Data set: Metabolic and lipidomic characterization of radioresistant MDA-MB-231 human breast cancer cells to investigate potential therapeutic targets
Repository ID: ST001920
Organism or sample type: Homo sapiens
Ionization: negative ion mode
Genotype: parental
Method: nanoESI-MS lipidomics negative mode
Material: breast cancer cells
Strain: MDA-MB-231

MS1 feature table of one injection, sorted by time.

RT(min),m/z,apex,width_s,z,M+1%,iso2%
0.65,777.5,2.6e3,3,1,76,-
0.65,1038.5,2.5e3,11,1,76,-
0.65,654.3,2.1e3,9,-,-,-
0.65,658.3,2.1e3,4,-,-,-
0.65,594.9,4.3e3,4,-,-,-
0.65,538.7,3.4e3,1,-,-,-
0.65,569.3,3.3e3,5,-,-,-
0.65,1041.5,3.1e3,5,-,-,-
0.65,590.8,2.6e3,3,-,-,-
0.65,628.2,2.4e3,6,-,-,-
0.65,804.7,2.3e3,9,-,-,-
0.65,602.2,2.2e3,3,-,-,-
0.65,1088.0,2.2e3,2,-,-,-
0.65,575.2,2.1e3,4,-,-,-
0.66,762.5,3.2e3,7,-,-,-
0.66,805.9,3.0e3,6,-,-,-
0.66,1068.5,2.5e3,10,-,-,-
0.66,748.2,2.0e3,2,-,-,-
0.66,835.6,5.2e3,8,-,-,-
0.66,560.4,5.1e3,6,-,-,-
0.66,509.1,5.0e3,6,-,-,-
0.66,567.0,4.6e3,10,-,-,-
0.66,557.0,4.5e3,15,-,-,-
0.66,549.1,3.7e3,5,-,-,-
0.66,862.6,2.4e3,5,-,-,-
0.66,884.8,2.3e3,3,-,-,-
0.66,1012.8,2.3e3,1,-,-,-
0.66,1014.1,2.1e3,2,-,-,-
0.66,641.6,2.1e3,2,-,-,-
0.66,609.7,4.1e3,5,-,-,-
0.66,819.4,3.2e3,4,-,-,-
0.66,642.1,3.1e3,8,-,-,-
0.66,746.6,2.7e3,7,-,-,-
0.66,621.8,2.5e3,4,-,-,-
0.66,821.6,2.4e3,7,-,-,-
0.66,648.4,2.3e3,4,-,-,-
0.66,857.8,2.0e3,2,-,-,-
0.66,717.6,2.0e3,1,-,-,-
0.66,1059.0,2.0e3,6,-,-,-
0.66,552.3,4.1e3,7,-,-,-
0.66,595.7,3.7e3,4,-,-,-
0.66,632.2,3.4e3,3,-,-,-
0.66,844.5,2.8e3,6,-,-,-
0.66,1040.6,2.8e3,9,-,-,-
0.66,812.3,2.7e3,7,-,-,-
0.66,507.1,2.4e3,11,-,-,-
0.66,1030.4,2.1e3,6,-,-,-
0.66,615.2,3.4e3,4,-,-,-
0.66,883.6,2.8e3,2,-,-,-
0.66,634.4,2.6e3,16,-,-,-
0.66,599.2,2.5e3,6,-,-,-
0.66,647.9,2.3e3,2,-,-,-
0.66,793.4,2.3e3,6,-,-,-
0.66,829.6,2.1e3,2,-,-,-
0.67,789.4,5.4e3,7,-,-,-
0.67,835.4,4.8e3,1,-,-,-
0.67,640.1,3.0e3,7,-,-,-
0.67,577.2,2.9e3,6,-,-,-
0.67,838.6,2.8e3,2,-,-,-
0.67,757.3,2.2e3,5,-,-,-
0.67,565.7,5.4e3,1,-,-,-
0.67,590.1,4.4e3,5,-,-,-
0.67,837.5,2.9e3,2,-,-,-
0.67,623.9,2.9e3,2,1,60,-
0.67,719.6,2.8e3,5,-,-,-
0.67,619.0,2.3e3,2,-,-,-
0.67,811.6,2.3e3,3,-,-,-
0.67,779.6,2.1e3,2,-,-,-
0.67,808.9,4.1e3,11,-,-,-
0.67,861.6,4.0e3,5,-,-,-
0.67,626.3,3.4e3,10,-,-,-
0.67,617.3,3.1e3,7,-,-,-
0.67,744.6,2.2e3,5,-,-,-
0.67,554.4,2.1e3,2,-,-,-
0.67,1054.5,2.0e3,8,-,-,-
0.67,813.5,2.0e3,4,-,-,-
0.67,640.0,3.2e3,5,-,-,-
0.67,1040.4,3.1e3,6,1,74,-
0.67,648.2,3.0e3,8,-,-,-
0.67,749.7,2.5e3,1,-,-,-
0.67,842.5,2.5e3,3,-,-,-
0.67,1042.5,2.4e3,7,-,-,-
0.67,811.2,2.3e3,1,-,-,-
0.67,1088.8,2.2e3,7,1,65,-
0.67,625.1,2.1e3,6,-,-,-
0.67,790.4,4.7e3,7,-,-,-
0.67,783.6,4.1e3,4,-,-,-
0.67,577.5,3.4e3,4,-,-,-
0.67,864.6,3.4e3,8,1,58,-
0.67,580.9,3.1e3,15,-,-,-
0.67,790.0,3.0e3,1,-,-,-
0.67,599.7,2.8e3,5,-,-,-
0.67,1066.0,2.4e3,2,-,-,-
0.67,1063.3,2.4e3,4,-,-,-
0.67,1036.7,2.1e3,2,-,-,-
0.68,600.1,3.5e3,4,-,-,-
0.68,1068.8,3.1e3,14,-,-,-
0.68,844.3,3.1e3,3,1,64,-
0.68,631.8,2.7e3,3,-,-,-
0.68,1113.4,2.6e3,2,-,-,-
0.68,1063.0,2.2e3,1,-,-,-
0.68,614.0,3.8e3,9,-,-,-
0.68,810.1,3.5e3,20,-,-,-
0.68,606.3,3.1e3,5,-,-,-
0.68,557.6,2.8e3,2,-,-,-
0.68,1038.0,2.7e3,14,-,-,-
0.68,533.2,2.6e3,13,-,-,-
0.68,857.6,2.4e3,6,-,-,-
0.68,843.5,2.2e3,1,-,-,-
0.68,859.6,2.2e3,10,-,-,-
0.68,888.7,4.8e3,4,-,-,-
0.68,748.6,4.4e3,5,-,-,-
0.68,510.8,4.1e3,4,-,-,-
0.68,597.9,3.6e3,14,-,-,-
0.68,551.1,3.4e3,4,-,-,-
0.68,534.1,3.3e3,1,-,-,-
0.68,556.4,2.8e3,4,-,-,-
0.68,1068.9,2.0e3,2,-,-,-
0.68,613.1,4.3e3,12,-,-,-
0.68,580.2,4.3e3,8,-,-,-
0.68,550.2,4.2e3,9,-,-,-
0.68,759.4,3.5e3,1,-,-,-
0.68,576.4,3.4e3,2,-,-,-
0.68,784.6,3.0e3,5,-,-,-
0.68,1041.7,2.5e3,5,1,86,-
0.68,506.8,2.4e3,5,-,-,-
0.68,1070.7,2.2e3,3,-,-,-
0.68,540.6,2.1e3,1,-,-,-
0.68,627.5,2.0e3,2,-,-,-
0.69,886.5,5.3e3,6,-,-,-
0.69,559.7,4.8e3,4,-,-,-
0.69,1064.7,3.5e3,1,-,-,-
0.69,581.6,2.8e3,5,-,-,-
0.69,644.2,2.1e3,7,-,-,-
0.69,871.4,2.0e3,2,-,-,-
0.69,763.5,2.0e3,6,-,-,-
0.69,612.2,4.9e3,6,-,-,-
0.69,784.8,4.3e3,3,-,-,-
0.69,557.1,4.0e3,4,-,-,-
0.69,592.7,3.9e3,3,-,-,-
0.69,631.9,3.5e3,1,-,-,-
0.69,557.7,3.5e3,11,-,-,-
0.69,624.1,2.9e3,8,-,-,-
0.69,624.3,2.8e3,7,-,-,-
0.69,1086.7,2.4e3,9,-,-,-
0.69,812.0,2.2e3,2,-,-,-
0.69,593.6,5.4e3,1,-,-,-
0.69,818.4,5.1e3,3,1,70,-
0.69,509.1,4.4e3,4,-,-,-
0.69,576.1,4.1e3,7,-,-,-
0.69,835.2,3.8e3,1,-,-,-
0.69,613.4,3.6e3,14,-,-,-
0.69,556.8,3.4e3,7,-,-,-
0.69,618.1,3.4e3,4,-,-,-
0.69,805.4,3.3e3,12,-,-,-
0.69,777.5,2.8e3,3,-,-,-
0.69,862.6,2.6e3,2,-,-,-
0.69,632.3,2.5e3,1,-,-,-
0.69,766.6,2.2e3,8,1,71,-
0.69,1090.2,2.0e3,5,-,-,-
0.69,595.4,5.2e3,3,-,-,-
0.69,611.8,4.5e3,2,-,-,-
0.69,819.5,3.7e3,2,1,58,-
0.69,598.2,3.5e3,6,-,-,-
0.69,1065.0,3.3e3,4,-,-,-
0.69,810.3,3.1e3,10,1,71,-
0.69,1066.9,3.1e3,2,-,-,-
0.69,883.6,2.7e3,4,1,68,-
0.69,749.5,2.7e3,3,-,-,-
0.69,622.4,2.4e3,5,-,-,-
0.69,656.1,2.3e3,5,-,-,-
0.69,597.3,3.6e3,11,-,-,-
0.69,575.7,2.8e3,2,-,-,-
0.69,508.2,2.4e3,7,-,-,-
0.69,635.2,2.2e3,8,-,-,-
0.69,631.1,2.2e3,2,-,-,-
0.70,758.2,4.0e3,4,-,-,-
0.70,889.6,3.8e3,1,-,-,-
0.70,567.5,3.2e3,1,-,-,-
0.70,791.2,2.7e3,3,-,-,-
0.70,732.3,2.3e3,17,-,-,-
0.70,814.5,2.3e3,7,-,-,-
0.70,873.5,2.2e3,3,1,58,-
0.70,560.6,3.9e3,3,-,-,-
0.70,761.7,3.9e3,2,-,-,-
0.70,632.1,2.9e3,7,-,-,-
0.70,722.6,2.9e3,6,-,-,-
0.70,1065.3,2.7e3,5,-,-,-
0.70,859.5,2.4e3,5,-,-,-
0.70,1058.6,2.3e3,4,-,-,-
0.70,590.4,4.2e3,1,-,-,-
0.70,511.9,3.4e3,9,-,-,-
0.70,534.4,3.4e3,1,-,-,-
0.70,579.1,3.3e3,7,-,-,-
0.70,568.9,3.2e3,4,-,-,-
0.70,757.7,3.2e3,2,-,-,-
0.70,773.5,2.3e3,5,-,-,-
0.70,1060.5,2.2e3,11,-,-,-
0.70,746.8,2.1e3,1,-,-,-
0.70,538.9,5.2e3,6,-,-,-
